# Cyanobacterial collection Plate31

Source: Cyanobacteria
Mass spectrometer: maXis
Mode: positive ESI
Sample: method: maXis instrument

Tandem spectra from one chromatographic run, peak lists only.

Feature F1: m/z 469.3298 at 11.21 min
115.0944 = 33 / 136.0561 = 37 / 160.0419 = 38 / 171.0697 = 41 / 174.0685 = 36 / 176.8947 = 30 / 212.2484 = 37 / 242.2840 = 58 / 242.8815 = 37 / 245.9306 = 38 / 259.9995 = 30 / 266.1554 = 32 / 301.1405 = 32 / 342.8181 = 35 / 373.8006 = 32 / 403.3285 = 46 / 437.1646 = 45 / 439.1184 = 37 / 441.3776 = 42 / 443.2946 = 32 / 443.3449 = 38 / 457.7754 = 31 / 463.4906 = 35 / 466.5352 = 479 / 466.9247 = 31 / 467.3542 = 42 / 467.5348 = 335 / 469.3291 = 1000

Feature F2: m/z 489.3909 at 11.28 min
177.0725 = 38 / 190.0539 = 39 / 195.0942 = 35 / 200.9530 = 49 / 203.1086 = 34 / 205.1018 = 37 / 207.1763 = 41 / 211.1455 = 47 / 235.1316 = 52 / 242.0390 = 42 / 257.2570 = 36 / 262.8575 = 34 / 269.8931 = 43 / 284.8170 = 36 / 307.2384 = 38 / 333.1667 = 46 / 372.6594 = 39 / 400.7036 = 59 / 446.3723 = 47 / 447.3357 = 35 / 480.8411 = 43 / 486.2803 = 32 / 486.3664 = 32 / 486.5025 = 42 / 487.3711 = 73 / 487.4088 = 51 / 487.5107 = 34 / 489.3919 = 1000

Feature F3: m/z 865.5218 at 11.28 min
224.1393 = 71 / 226.9672 = 96 / 252.1086 = 67 / 315.2083 = 69 / 317.2043 = 64 / 362.9380 = 126 / 393.2290 = 65 / 401.4728 = 69 / 417.3098 = 80 / 439.1943 = 65 / 447.3399 = 76 / 459.2174 = 88 / 500.2723 = 73 / 522.3342 = 72 / 533.2530 = 534 / 543.2375 = 118 / 583.2429 = 105 / 587.2278 = 1000 / 588.2297 = 159 / 589.2402 = 86 / 592.2750 = 207 / 593.2835 = 276 / 595.5171 = 96 / 610.2749 = 65 / 651.8510 = 68 / 779.6445 = 77 / 862.5558 = 79 / 865.5208 = 659

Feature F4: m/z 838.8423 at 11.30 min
158.9647 = 108 / 223.1234 = 72 / 226.9522 = 313 / 238.1564 = 70 / 240.1138 = 70 / 308.7823 = 70 / 325.2119 = 74 / 334.0355 = 68 / 362.9335 = 91 / 430.9271 = 80 / 491.2110 = 106 / 503.2459 = 709 / 504.2505 = 124 / 504.3521 = 74 / 519.3034 = 87 / 521.2495 = 241 / 537.2619 = 73 / 564.2552 = 80 / 565.2476 = 1000 / 566.2495 = 217 / 566.8928 = 149 / 583.2422 = 69 / 583.2945 = 77 / 702.8578 = 70 / 773.5054 = 110 / 774.5097 = 73 / 774.5430 = 146 / 775.5096 = 98

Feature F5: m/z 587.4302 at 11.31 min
105.0738 = 36 / 123.0440 = 35 / 217.1493 = 37 / 221.1161 = 34 / 227.9542 = 45 / 231.1411 = 42 / 233.1245 = 48 / 234.1485 = 53 / 246.1962 = 35 / 251.1601 = 42 / 257.1451 = 37 / 261.1595 = 44 / 265.1884 = 44 / 275.0274 = 39 / 281.8920 = 49 / 307.2451 = 45 / 313.2746 = 36 / 315.2002 = 39 / 319.2306 = 41 / 335.2002 = 38 / 341.2054 = 75 / 342.1985 = 41 / 359.1145 = 42 / 359.2196 = 308 / 360.2265 = 123 / 371.2601 = 35 / 499.5537 = 37 / 587.4299 = 1000

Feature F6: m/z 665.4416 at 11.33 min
172.0912 = 61 / 216.9183 = 53 / 227.1968 = 57 / 234.1587 = 70 / 243.1426 = 79 / 257.1826 = 53 / 274.3272 = 60 / 275.1612 = 289 / 287.1245 = 61 / 302.1373 = 54 / 303.1192 = 61 / 315.1944 = 1000 / 316.1953 = 167 / 343.2285 = 163 / 344.2304 = 126 / 345.2414 = 169 / 346.2107 = 94 / 346.2484 = 122 / 347.2498 = 54 / 445.2923 = 241 / 446.3033 = 78 / 464.2181 = 54 / 465.2285 = 56 / 475.5729 = 55 / 503.3424 = 78 / 555.3610 = 66 / 663.4744 = 107 / 665.4432 = 126

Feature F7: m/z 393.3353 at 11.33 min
148.8149 = 74 / 158.9607 = 86 / 174.9093 = 67 / 190.0284 = 68 / 198.1828 = 61 / 211.9522 = 68 / 216.1188 = 95 / 231.8340 = 63 / 257.0166 = 79 / 282.1685 = 70 / 335.2938 = 145 / 342.1617 = 72 / 348.1850 = 67 / 350.2273 = 56 / 377.3442 = 72 / 393.3332 = 1000

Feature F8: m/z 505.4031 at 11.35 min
120.0290 = 37 / 132.8298 = 40 / 153.1187 = 38 / 159.0461 = 32 / 166.0875 = 32 / 166.1413 = 32 / 175.0700 = 32 / 184.8880 = 59 / 195.0992 = 177 / 196.1063 = 33 / 203.1041 = 127 / 204.1132 = 34 / 221.1160 = 36 / 242.0938 = 35 / 296.3468 = 32 / 299.1904 = 32 / 301.2076 = 37 / 320.8698 = 48 / 333.2045 = 37 / 352.9063 = 33 / 372.1740 = 39 / 418.2683 = 41 / 437.2387 = 56 / 444.1784 = 37 / 459.2234 = 35 / 467.2162 = 41 / 479.4525 = 37 / 505.4031 = 1000

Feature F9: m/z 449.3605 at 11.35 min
101.8648 = 62 / 135.0538 = 87 / 149.0214 = 117 / 169.0503 = 52 / 187.0798 = 69 / 195.1018 = 50 / 226.9453 = 147 / 227.0740 = 53 / 243.9429 = 66 / 249.2088 = 53 / 260.0279 = 74 / 323.2218 = 57 / 381.2903 = 71 / 389.1966 = 63 / 390.2417 = 57 / 391.9105 = 80 / 405.3013 = 50 / 405.3327 = 50 / 446.3775 = 70 / 447.3552 = 84 / 447.4224 = 50 / 447.4525 = 49 / 449.3615 = 1000

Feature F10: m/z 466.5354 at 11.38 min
133.0319 = 45 / 158.9610 = 33 / 191.0721 = 52 / 205.1155 = 36 / 213.1189 = 58 / 224.0850 = 39 / 225.0932 = 43 / 226.9535 = 34 / 238.7981 = 42 / 242.2567 = 52 / 242.2824 = 43 / 242.9339 = 33 / 257.1223 = 37 / 257.2787 = 62 / 262.0829 = 39 / 288.9354 = 34 / 352.8057 = 38 / 392.7742 = 33 / 398.2005 = 39 / 399.3212 = 41 / 408.3599 = 55 / 425.3318 = 52 / 432.7851 = 38 / 435.5345 = 38 / 446.2996 = 37 / 463.3520 = 55 / 464.5020 = 67 / 466.5331 = 1000

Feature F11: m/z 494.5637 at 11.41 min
103.9383 = 96 / 134.1567 = 86 / 174.8727 = 81 / 176.8415 = 90 / 182.1100 = 64 / 182.1583 = 68 / 189.2311 = 73 / 220.7606 = 73 / 220.9440 = 107 / 235.1369 = 73 / 256.2612 = 83 / 270.3206 = 83 / 271.2770 = 76 / 294.9336 = 73 / 314.0670 = 86 / 320.8683 = 69 / 389.4206 = 63 / 406.7967 = 64 / 407.8410 = 83 / 431.3329 = 69 / 473.5530 = 71 / 482.1409 = 68 / 491.5116 = 105 / 491.7720 = 69 / 492.2576 = 69 / 492.5367 = 64 / 492.5659 = 76 / 494.5668 = 1000

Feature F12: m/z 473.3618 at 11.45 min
119.0846 = 111 / 121.0163 = 74 / 172.1070 = 98 / 200.9551 = 111 / 209.0129 = 85 / 235.1276 = 107 / 288.3197 = 76 / 317.1322 = 76 / 354.0438 = 111 / 372.2316 = 81 / 388.0470 = 89 / 402.8722 = 113 / 468.0210 = 85 / 468.8696 = 91 / 470.3326 = 144 / 471.1077 = 172 / 471.3411 = 54 / 471.6535 = 52 / 473.3624 = 1000

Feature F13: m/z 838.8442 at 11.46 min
159.1239 = 76 / 169.9622 = 70 / 173.0953 = 62 / 185.0599 = 63 / 221.0947 = 83 / 226.9506 = 212 / 227.9655 = 74 / 248.9951 = 70 / 263.1115 = 62 / 322.3315 = 62 / 362.9254 = 85 / 365.2531 = 89 / 430.9200 = 70 / 453.9119 = 70 / 491.2052 = 114 / 501.2307 = 63 / 503.2416 = 859 / 504.2483 = 127 / 521.2561 = 285 / 564.2418 = 71 / 565.2420 = 1000 / 566.2438 = 151 / 566.8891 = 135 / 568.9218 = 63 / 585.5085 = 63 / 704.6088 = 76 / 705.6163 = 71 / 775.5181 = 74

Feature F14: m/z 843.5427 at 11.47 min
158.9650 = 52 / 226.9500 = 118 / 360.7904 = 43 / 430.9157 = 42 / 431.9203 = 49 / 438.5010 = 66 / 461.3802 = 47 / 487.9049 = 45 / 491.2024 = 69 / 492.2118 = 65 / 503.2432 = 1000 / 504.1853 = 56 / 504.2502 = 333 / 505.2498 = 97 / 521.2510 = 235 / 522.2531 = 141 / 523.2412 = 52 / 559.2579 = 61 / 564.2467 = 144 / 565.2463 = 775 / 566.2496 = 245 / 566.3458 = 47 / 567.2549 = 89 / 568.2562 = 76 / 619.3082 = 96 / 704.6299 = 46 / 705.6227 = 55 / 843.5430 = 722

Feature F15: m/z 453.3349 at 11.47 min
53.0577 = 65 / 61.0194 = 69 / 146.1180 = 67 / 169.7887 = 102 / 185.1089 = 89 / 187.0356 = 1000 / 188.0406 = 207 / 205.0442 = 91 / 211.1131 = 81 / 228.9585 = 74 / 246.0584 = 80 / 273.1784 = 80 / 277.2195 = 76 / 321.3107 = 70 / 326.3713 = 78 / 378.8657 = 74 / 389.0361 = 72 / 450.2606 = 69 / 450.2943 = 85 / 450.3656 = 54 / 450.5013 = 74 / 451.2704 = 135 / 451.3609 = 67 / 453.3318 = 970

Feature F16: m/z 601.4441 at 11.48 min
109.0999 = 68 / 156.1356 = 87 / 183.9977 = 75 / 193.1250 = 69 / 195.1048 = 98 / 211.0784 = 78 / 226.9521 = 119 / 241.1783 = 74 / 243.9432 = 72 / 254.1594 = 71 / 285.2899 = 74 / 290.7176 = 80 / 293.1728 = 72 / 317.2070 = 72 / 327.9805 = 72 / 364.9189 = 95 / 366.9024 = 72 / 373.2351 = 142 / 374.2312 = 128 / 391.2461 = 95 / 411.3011 = 69 / 442.7036 = 77 / 556.3794 = 72 / 598.3827 = 91 / 598.4567 = 110 / 598.9072 = 137 / 599.4619 = 131 / 601.4422 = 1000

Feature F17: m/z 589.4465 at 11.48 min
145.0374 = 71 / 147.9714 = 65 / 150.0657 = 65 / 158.9635 = 64 / 184.8910 = 65 / 215.1474 = 104 / 220.9470 = 65 / 234.1462 = 68 / 243.9463 = 69 / 259.1240 = 64 / 300.2209 = 66 / 315.1873 = 85 / 320.2164 = 69 / 341.2204 = 64 / 341.3344 = 64 / 355.2585 = 69 / 359.2176 = 194 / 360.2341 = 78 / 361.2354 = 220 / 391.3241 = 64 / 447.5408 = 81 / 448.2147 = 66 / 550.0273 = 68 / 552.6957 = 65 / 561.4004 = 64 / 584.1183 = 82 / 587.4246 = 555 / 589.4435 = 1000

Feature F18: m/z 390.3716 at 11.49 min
119.1499 = 33 / 124.0370 = 33 / 149.0215 = 30 / 158.9660 = 30 / 207.1356 = 22 / 222.2180 = 21 / 234.1797 = 25 / 312.7846 = 21 / 387.1923 = 27 / 387.3695 = 21 / 390.3701 = 1000

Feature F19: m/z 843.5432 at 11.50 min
158.9632 = 83 / 226.9458 = 83 / 431.9202 = 58 / 449.3657 = 98 / 454.2899 = 61 / 467.3716 = 57 / 491.2086 = 75 / 492.2067 = 64 / 503.2427 = 822 / 503.3117 = 60 / 504.2473 = 242 / 504.7843 = 56 / 505.2576 = 91 / 506.2395 = 74 / 521.2495 = 253 / 522.2551 = 155 / 533.1271 = 63 / 537.2650 = 62 / 559.2665 = 108 / 564.2339 = 67 / 565.2435 = 908 / 566.2472 = 424 / 567.2531 = 87 / 589.3826 = 57 / 704.6241 = 59 / 839.4922 = 58 / 840.5211 = 64 / 843.5400 = 1000

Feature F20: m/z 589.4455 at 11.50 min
132.0581 = 86 / 147.0432 = 79 / 150.0974 = 121 / 185.1305 = 93 / 223.1178 = 80 / 233.1210 = 106 / 247.1303 = 101 / 265.1385 = 90 / 272.7509 = 88 / 275.1625 = 238 / 281.1335 = 84 / 292.2500 = 79 / 309.1557 = 97 / 327.2204 = 90 / 357.2344 = 86 / 359.2162 = 353 / 361.2404 = 106 / 363.2328 = 90 / 450.3703 = 80 / 477.3504 = 93 / 554.9063 = 128 / 567.5893 = 93 / 571.4935 = 90 / 572.4597 = 80 / 573.4268 = 90 / 587.4303 = 897 / 587.5687 = 97 / 589.4452 = 1000

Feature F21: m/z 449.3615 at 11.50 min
151.9366 = 29 / 157.0671 = 27 / 158.9609 = 34 / 171.1138 = 41 / 175.9637 = 31 / 178.0930 = 30 / 187.0353 = 69 / 190.0836 = 35 / 195.0881 = 30 / 204.1617 = 35 / 226.9492 = 61 / 243.9417 = 59 / 253.1708 = 27 / 259.0246 = 28 / 280.3131 = 29 / 295.9669 = 32 / 297.2042 = 27 / 322.3818 = 27 / 375.2137 = 33 / 381.3102 = 37 / 384.2500 = 29 / 409.3499 = 31 / 422.2466 = 33 / 426.6627 = 30 / 442.3938 = 36 / 446.3447 = 33 / 447.3703 = 131 / 449.3605 = 1000

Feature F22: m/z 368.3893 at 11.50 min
130.1598 = 72 / 158.1554 = 62 / 166.1543 = 29 / 172.1727 = 33 / 175.0465 = 31 / 180.7910 = 35 / 182.2148 = 30 / 186.1909 = 33 / 200.1942 = 42 / 228.2844 = 33 / 234.9997 = 30 / 250.2595 = 35 / 256.0989 = 41 / 256.2549 = 52 / 257.2652 = 64 / 258.2724 = 30 / 274.2551 = 28 / 282.0051 = 30 / 290.8873 = 33 / 303.3741 = 29 / 306.7528 = 32 / 309.1277 = 28 / 312.3284 = 108 / 313.3231 = 62 / 324.2463 = 33 / 329.2540 = 38 / 346.9611 = 33 / 368.3892 = 1000

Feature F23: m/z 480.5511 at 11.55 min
99.8959 = 73 / 136.0118 = 73 / 158.9598 = 78 / 162.1002 = 84 / 171.0928 = 113 / 199.0019 = 91 / 226.9451 = 71 / 237.1921 = 84 / 239.1363 = 73 / 241.0514 = 76 / 243.9616 = 74 / 253.1326 = 65 / 256.1719 = 73 / 256.2579 = 69 / 256.2948 = 80 / 268.2956 = 123 / 323.3435 = 80 / 337.3745 = 69 / 347.2240 = 78 / 367.7832 = 82 / 384.4174 = 73 / 393.2671 = 65 / 416.3981 = 71 / 431.8702 = 76 / 441.9832 = 104 / 464.5100 = 73 / 469.9088 = 97 / 480.5500 = 1000

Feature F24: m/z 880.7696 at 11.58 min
55.0373 = 49 / 226.9493 = 82 / 259.1706 = 223 / 281.9351 = 73 / 311.9196 = 49 / 332.2222 = 51 / 335.2180 = 65 / 346.0574 = 52 / 373.2274 = 51 / 416.3794 = 76 / 417.3887 = 78 / 438.5305 = 66 / 463.2848 = 62 / 483.3632 = 51 / 484.3815 = 49 / 487.3736 = 1000 / 488.3821 = 411 / 488.4549 = 55 / 489.3042 = 61 / 489.3806 = 76 / 495.3895 = 49 / 515.7812 = 51 / 591.2592 = 51 / 595.4241 = 51 / 608.2643 = 54 / 671.4664 = 51 / 715.5386 = 63 / 836.6012 = 52

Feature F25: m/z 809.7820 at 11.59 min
142.9333 = 37 / 146.1187 = 65 / 147.0914 = 39 / 158.9708 = 35 / 200.9551 = 39 / 219.0546 = 36 / 222.2267 = 35 / 226.9551 = 48 / 256.1369 = 35 / 270.9688 = 45 / 288.1103 = 37 / 291.1976 = 35 / 306.1359 = 41 / 311.0164 = 37 / 341.2091 = 35 / 347.2648 = 45 / 349.1941 = 36 / 352.8914 = 37 / 378.9428 = 35 / 404.9321 = 35 / 416.3853 = 1000 / 417.3899 = 209 / 418.3958 = 119 / 430.9236 = 35 / 469.9390 = 37 / 488.1946 = 45 / 743.2823 = 36 / 807.5718 = 42

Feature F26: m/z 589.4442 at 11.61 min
127.9234 = 58 / 150.1017 = 62 / 158.9554 = 58 / 183.0749 = 56 / 184.8835 = 99 / 192.1216 = 57 / 194.1933 = 57 / 236.0526 = 58 / 250.1547 = 73 / 252.1607 = 60 / 262.2013 = 63 / 294.9464 = 68 / 305.1609 = 55 / 315.1909 = 57 / 343.2327 = 85 / 359.2140 = 85 / 361.2333 = 353 / 361.3110 = 61 / 362.2376 = 147 / 520.3497 = 61 / 529.0157 = 61 / 529.4782 = 60 / 552.9698 = 58 / 563.3988 = 61 / 587.3626 = 83 / 587.4191 = 178 / 587.5422 = 85 / 589.4393 = 1000

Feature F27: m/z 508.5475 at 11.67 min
95.0510 = 110 / 116.1130 = 84 / 198.1162 = 84 / 242.2807 = 72 / 256.2606 = 119 / 257.2600 = 94 / 279.1619 = 104 / 298.3690 = 72 / 321.1329 = 102 / 334.3335 = 94 / 335.1892 = 84 / 352.0031 = 80 / 371.1568 = 115 / 406.2679 = 100 / 422.8447 = 84 / 426.4661 = 78 / 426.5154 = 90 / 439.1477 = 160 / 441.3528 = 104 / 444.2131 = 72 / 445.1574 = 84 / 467.3853 = 74 / 469.3451 = 155 / 471.4126 = 80 / 484.7895 = 82 / 486.9829 = 74 / 506.5447 = 108 / 508.5451 = 1000

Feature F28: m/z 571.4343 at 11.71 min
84.1075 = 97 / 135.1121 = 93 / 139.1369 = 91 / 157.1162 = 93 / 158.9634 = 175 / 167.0526 = 86 / 194.1210 = 103 / 196.1114 = 91 / 216.9322 = 93 / 233.1260 = 116 / 265.1806 = 99 / 272.1714 = 86 / 277.9609 = 103 / 315.1776 = 118 / 331.7743 = 110 / 340.2158 = 105 / 342.3520 = 139 / 343.2237 = 1000 / 344.2290 = 335 / 365.2099 = 84 / 448.9164 = 91 / 528.3698 = 131 / 542.6328 = 93 / 555.5413 = 93 / 568.4166 = 91 / 569.3135 = 135 / 569.4118 = 230 / 571.4292 = 977

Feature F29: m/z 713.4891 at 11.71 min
108.0562 = 68 / 144.1034 = 88 / 214.1505 = 53 / 268.1055 = 53 / 275.1594 = 98 / 277.1718 = 55 / 286.2942 = 55 / 315.1888 = 261 / 321.1669 = 1000 / 322.1662 = 192 / 349.1984 = 58 / 361.2383 = 61 / 362.9185 = 79 / 372.1687 = 51 / 375.2486 = 368 / 376.2455 = 61 / 377.2487 = 64 / 393.2676 = 67 / 408.2368 = 55 / 423.0216 = 64 / 457.6620 = 68 / 460.3909 = 55 / 513.3314 = 61 / 529.3925 = 112 / 575.3653 = 60 / 695.4830 = 59 / 709.5367 = 62 / 710.5835 = 98

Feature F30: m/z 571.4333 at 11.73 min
60.9588 = 360 / 94.0087 = 295 / 159.0091 = 324 / 160.0096 = 309 / 185.1507 = 381 / 227.0062 = 647 / 235.1085 = 374 / 261.0778 = 324 / 261.1936 = 360 / 264.1518 = 360 / 283.2785 = 309 / 283.3388 = 302 / 293.2851 = 389 / 297.0759 = 345 / 301.2960 = 331 / 304.8300 = 309 / 320.9326 = 317 / 343.3119 = 1000 / 345.3131 = 554 / 379.8930 = 389 / 416.4804 = 317 / 439.2677 = 302 / 475.0267 = 302 / 495.4048 = 317 / 531.6557 = 338 / 551.6580 = 504 / 569.4381 = 324 / 569.5665 = 575

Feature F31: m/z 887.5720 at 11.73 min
109.0550 = 171 / 159.0091 = 196 / 183.1977 = 174 / 201.0009 = 160 / 227.0099 = 431 / 476.3291 = 210 / 516.5411 = 171 / 518.3704 = 160 / 520.3936 = 164 / 531.3806 = 178 / 536.3698 = 210 / 539.3859 = 694 / 543.1265 = 171 / 549.3965 = 498 / 555.5358 = 171 / 559.3616 = 160 / 574.6940 = 164 / 591.4122 = 523 / 592.4143 = 249 / 608.4085 = 267 / 609.4273 = 1000 / 610.4282 = 203 / 677.5154 = 182 / 692.9956 = 189 / 828.7725 = 171 / 885.7861 = 242 / 885.8317 = 242 / 885.9428 = 199

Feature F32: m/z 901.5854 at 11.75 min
227.0694 = 53 / 503.5058 = 72 / 515.5021 = 61 / 517.5140 = 47 / 531.5113 = 308 / 532.5136 = 89 / 533.5271 = 43 / 538.5377 = 72 / 558.5163 = 48 / 559.5206 = 300 / 560.5257 = 128 / 561.5333 = 62 / 563.5563 = 650 / 564.5590 = 234 / 565.5484 = 52 / 581.5726 = 42 / 590.5505 = 106 / 591.5635 = 1000 / 592.5695 = 446 / 593.5676 = 135 / 607.5722 = 56 / 622.6025 = 176 / 623.6068 = 556 / 624.6136 = 179 / 625.6047 = 69 / 626.5875 = 47 / 870.0015 = 115 / 871.0082 = 70

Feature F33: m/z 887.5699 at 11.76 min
227.0708 = 73 / 460.4653 = 45 / 473.4762 = 49 / 503.4993 = 84 / 504.5058 = 59 / 531.5137 = 146 / 532.5137 = 98 / 535.5111 = 70 / 539.5189 = 80 / 548.5229 = 133 / 549.5346 = 273 / 550.5388 = 113 / 559.5230 = 117 / 560.5327 = 62 / 576.5312 = 44 / 576.5650 = 48 / 577.5570 = 67 / 591.5642 = 487 / 592.5672 = 226 / 593.5768 = 78 / 596.6537 = 44 / 608.5695 = 232 / 609.5857 = 1000 / 610.5856 = 365 / 611.5978 = 90 / 652.2106 = 44 / 870.0087 = 45 / 885.9948 = 76

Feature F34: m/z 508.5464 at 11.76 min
87.9478 = 370 / 134.1199 = 394 / 208.0083 = 362 / 211.0513 = 410 / 214.0348 = 386 / 251.2682 = 362 / 295.6778 = 402 / 310.8260 = 386 / 383.4339 = 457 / 432.0850 = 473 / 442.2199 = 386 / 454.6939 = 402 / 457.7937 = 394 / 467.8408 = 378 / 482.9058 = 394 / 506.5555 = 394 / 506.7939 = 1000 / 506.8379 = 646

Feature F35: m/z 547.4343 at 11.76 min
108.0214 = 104 / 141.0829 = 114 / 157.0084 = 109 / 207.7844 = 109 / 221.1438 = 109 / 222.2376 = 99 / 227.0683 = 174 / 244.0658 = 218 / 263.2604 = 126 / 292.3122 = 111 / 319.1534 = 119 / 319.3894 = 1000 / 320.3895 = 278 / 334.3233 = 104 / 351.2916 = 102 / 390.4276 = 99 / 423.7543 = 107 / 445.6930 = 119 / 453.3450 = 123 / 460.8955 = 99 / 494.3424 = 136 / 536.3901 = 126 / 544.6729 = 138 / 544.8345 = 220 / 545.6478 = 295 / 545.7063 = 121 / 545.7216 = 153 / 545.8192 = 165

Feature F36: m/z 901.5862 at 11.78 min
227.0688 = 34 / 484.4757 = 44 / 503.5010 = 36 / 504.5039 = 31 / 515.5127 = 103 / 531.5130 = 414 / 532.5145 = 93 / 533.5226 = 28 / 558.5062 = 39 / 559.5235 = 208 / 560.5229 = 98 / 563.5549 = 350 / 564.5610 = 172 / 565.5514 = 40 / 567.5040 = 31 / 575.5435 = 31 / 590.5553 = 76 / 591.4512 = 24 / 591.5647 = 1000 / 592.5700 = 402 / 593.5691 = 123 / 622.5999 = 140 / 623.6044 = 448 / 624.6101 = 124 / 625.6093 = 56 / 627.5608 = 48 / 870.0115 = 85 / 871.0018 = 48

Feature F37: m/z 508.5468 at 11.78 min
138.9416 = 414 / 184.1248 = 440 / 198.7873 = 397 / 266.1071 = 397 / 267.9483 = 388 / 288.2319 = 379 / 340.6830 = 422 / 356.3729 = 414 / 363.2264 = 388 / 417.9753 = 466 / 431.1253 = 440 / 432.3786 = 474 / 461.4724 = 379 / 462.4437 = 414 / 464.7469 = 543 / 466.9109 = 397 / 470.0348 = 457 / 493.0594 = 379 / 497.7073 = 457 / 506.7982 = 1000

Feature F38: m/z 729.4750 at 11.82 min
227.0634 = 37 / 360.3867 = 22 / 398.7397 = 22 / 433.6922 = 22 / 566.0950 = 21 / 685.7906 = 1000 / 686.7929 = 918 / 687.7964 = 235 / 688.7958 = 69 / 710.3360 = 21 / 727.8456 = 27

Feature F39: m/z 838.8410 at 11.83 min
135.1624 = 134 / 227.0682 = 761 / 244.0771 = 121 / 249.2760 = 105 / 363.0992 = 164 / 372.4452 = 121 / 381.4311 = 125 / 386.1109 = 107 / 417.4204 = 116 / 432.1329 = 146 / 491.4679 = 118 / 492.4801 = 187 / 503.5044 = 494 / 504.4992 = 102 / 521.5245 = 107 / 523.1786 = 109 / 537.5694 = 114 / 565.5374 = 1000 / 566.5378 = 260 / 567.1903 = 278 / 635.3693 = 137 / 703.2457 = 148 / 705.6625 = 100 / 712.9153 = 102 / 768.9297 = 102 / 828.0244 = 105 / 836.5241 = 130 / 837.0067 = 100

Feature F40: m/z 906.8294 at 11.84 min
227.0699 = 403 / 531.5173 = 145 / 532.5206 = 239 / 533.5234 = 217 / 537.5373 = 157 / 559.5256 = 128 / 560.5321 = 197 / 561.5332 = 162 / 563.5639 = 361 / 564.5572 = 471 / 565.5533 = 219 / 566.5602 = 129 / 591.5670 = 398 / 592.5736 = 740 / 593.5735 = 277 / 623.6082 = 342 / 624.6143 = 209 / 625.6131 = 310 / 626.5699 = 135 / 626.6082 = 233 / 627.5614 = 154 / 628.5651 = 197 / 629.5662 = 181 / 871.0132 = 145 / 872.0235 = 170 / 903.0629 = 1000 / 904.0587 = 999 / 905.0604 = 543

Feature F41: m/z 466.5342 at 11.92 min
156.8689 = 939 / 191.1715 = 898 / 227.0596 = 592 / 285.7907 = 756 / 298.2270 = 980 / 342.1513 = 857 / 357.3213 = 857 / 365.1304 = 857 / 397.4811 = 714 / 425.3053 = 837 / 449.7289 = 735 / 463.7021 = 837 / 463.7555 = 1000 / 464.6691 = 837 / 464.7457 = 714

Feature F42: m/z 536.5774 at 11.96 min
159.0466 = 773 / 170.1877 = 682 / 175.1263 = 606 / 178.0973 = 758 / 198.2293 = 561 / 213.2376 = 743 / 227.0533 = 637 / 228.2608 = 1000 / 239.2814 = 606 / 250.0548 = 773 / 318.9686 = 591 / 333.3741 = 697 / 420.5109 = 697 / 465.2137 = 743 / 483.9396 = 455 / 511.5030 = 561 / 530.4041 = 652 / 533.6144 = 606 / 533.8222 = 606 / 534.6672 = 758 / 534.7271 = 530 / 534.8190 = 758

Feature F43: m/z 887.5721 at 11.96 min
227.0637 = 52 / 449.4572 = 60 / 476.4692 = 67 / 493.4976 = 54 / 503.1318 = 53 / 503.5079 = 77 / 516.5116 = 87 / 531.5085 = 205 / 536.5148 = 80 / 539.5194 = 85 / 547.5109 = 56 / 548.5239 = 198 / 549.5307 = 508 / 550.5348 = 139 / 559.5248 = 179 / 563.5578 = 54 / 576.5562 = 55 / 577.5422 = 82 / 578.5382 = 59 / 591.5671 = 623 / 592.5691 = 148 / 593.5760 = 55 / 608.5801 = 370 / 609.4818 = 62 / 609.5866 = 1000 / 610.5865 = 330 / 611.5959 = 86 / 748.3045 = 54

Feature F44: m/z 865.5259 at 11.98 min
306.7019 = 20 / 431.1284 = 27 / 459.4562 = 39 / 505.4780 = 22 / 519.5105 = 49 / 533.5282 = 425 / 565.5758 = 33 / 587.5249 = 33 / 588.5416 = 20 / 592.4243 = 21 / 592.5759 = 489 / 593.5820 = 1000 / 593.9589 = 22 / 594.5895 = 45

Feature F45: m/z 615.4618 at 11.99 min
95.1270 = 51 / 100.0709 = 48 / 133.0569 = 46 / 158.1905 = 51 / 172.2169 = 44 / 177.2243 = 55 / 191.2126 = 45 / 203.2090 = 44 / 227.0721 = 48 / 233.2201 = 52 / 238.0605 = 45 / 244.2308 = 44 / 271.1188 = 44 / 277.2781 = 51 / 278.2866 = 46 / 308.0526 = 53 / 313.3582 = 44 / 335.3918 = 50 / 341.3842 = 190 / 342.3857 = 80 / 359.0163 = 49 / 359.4036 = 1000 / 360.4099 = 353 / 548.7546 = 44 / 598.8101 = 48 / 612.6213 = 51 / 612.7734 = 45 / 613.7711 = 61

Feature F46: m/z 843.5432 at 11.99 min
159.0394 = 111 / 215.2569 = 107 / 227.0684 = 282 / 228.0744 = 163 / 280.2711 = 99 / 393.4506 = 122 / 395.4354 = 105 / 438.7360 = 111 / 472.8318 = 101 / 491.4610 = 134 / 492.4705 = 155 / 503.1943 = 105 / 503.5040 = 1000 / 504.5091 = 427 / 505.4963 = 122 / 505.5078 = 163 / 521.5268 = 311 / 522.5356 = 120 / 537.5215 = 105 / 539.5522 = 118 / 564.5266 = 126 / 565.5363 = 752 / 566.5390 = 489 / 567.5410 = 250 / 571.7504 = 134 / 711.4720 = 103 / 841.0864 = 128 / 841.8542 = 115

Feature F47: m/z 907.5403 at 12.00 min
227.0689 = 513 / 489.5828 = 153 / 515.4976 = 136 / 532.5239 = 296 / 533.5135 = 233 / 534.4924 = 145 / 538.5295 = 145 / 565.5635 = 524 / 567.5126 = 293 / 569.4963 = 176 / 581.5290 = 152 / 591.5709 = 303 / 593.5692 = 330 / 624.6078 = 268 / 625.6044 = 284 / 626.5582 = 342 / 627.5699 = 206 / 628.5670 = 275 / 629.5577 = 293 / 631.5792 = 183 / 872.0141 = 166 / 873.0104 = 213 / 903.0383 = 166 / 903.0706 = 150 / 904.0577 = 1000 / 904.1754 = 159 / 905.0533 = 712 / 906.0005 = 339

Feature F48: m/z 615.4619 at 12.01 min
159.0530 = 44 / 179.1935 = 49 / 203.2469 = 43 / 205.1956 = 48 / 227.0742 = 46 / 237.2105 = 43 / 255.7756 = 50 / 294.1463 = 45 / 313.3653 = 46 / 318.3796 = 56 / 340.9626 = 46 / 341.3814 = 146 / 353.4180 = 45 / 359.4042 = 1000 / 360.4071 = 150 / 361.4003 = 43 / 363.1053 = 51 / 431.1257 = 43 / 485.5914 = 46 / 519.5441 = 49 / 532.9329 = 52 / 547.6617 = 47 / 547.7223 = 67 / 549.7228 = 52 / 572.4550 = 51 / 612.7396 = 49 / 612.8619 = 44 / 613.7892 = 50

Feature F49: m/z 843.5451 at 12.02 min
133.0661 = 93 / 159.0392 = 84 / 207.1508 = 113 / 244.0815 = 88 / 279.3361 = 82 / 288.2457 = 86 / 478.4716 = 84 / 491.4645 = 95 / 492.4693 = 131 / 503.4998 = 646 / 504.4960 = 342 / 505.5191 = 148 / 506.5177 = 88 / 521.5236 = 152 / 537.5528 = 113 / 564.5388 = 148 / 565.5414 = 1000 / 565.7352 = 116 / 566.5400 = 222 / 567.1727 = 84 / 567.5427 = 179 / 567.6071 = 118 / 589.6626 = 84 / 589.7786 = 95 / 625.3250 = 84 / 811.9675 = 86 / 840.0529 = 88 / 841.9907 = 120

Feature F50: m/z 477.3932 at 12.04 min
122.1635 = 581 / 135.0712 = 645 / 142.0372 = 629 / 183.2074 = 775 / 200.2324 = 726 / 253.1710 = 645 / 267.2251 = 694 / 271.1248 = 581 / 278.1583 = 677 / 362.3994 = 823 / 365.4451 = 565 / 377.4460 = 726 / 387.4001 = 645 / 411.3752 = 565 / 411.8680 = 597 / 442.8348 = 807 / 459.0803 = 565 / 474.5509 = 597 / 474.7201 = 1000 / 475.5718 = 565

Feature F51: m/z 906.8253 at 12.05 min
227.0697 = 433 / 460.4628 = 149 / 531.5137 = 227 / 532.5175 = 156 / 533.5223 = 255 / 559.5288 = 167 / 560.5226 = 286 / 561.5443 = 185 / 563.5546 = 347 / 564.5596 = 433 / 565.5621 = 146 / 567.5090 = 158 / 568.5170 = 160 / 569.5007 = 155 / 591.5632 = 385 / 592.5699 = 818 / 593.5715 = 581 / 594.5757 = 171 / 623.6028 = 554 / 624.6052 = 692 / 625.6109 = 408 / 626.5568 = 268 / 627.5608 = 480 / 629.5556 = 203 / 871.0034 = 185 / 903.0476 = 940 / 904.0572 = 1000 / 905.0446 = 241
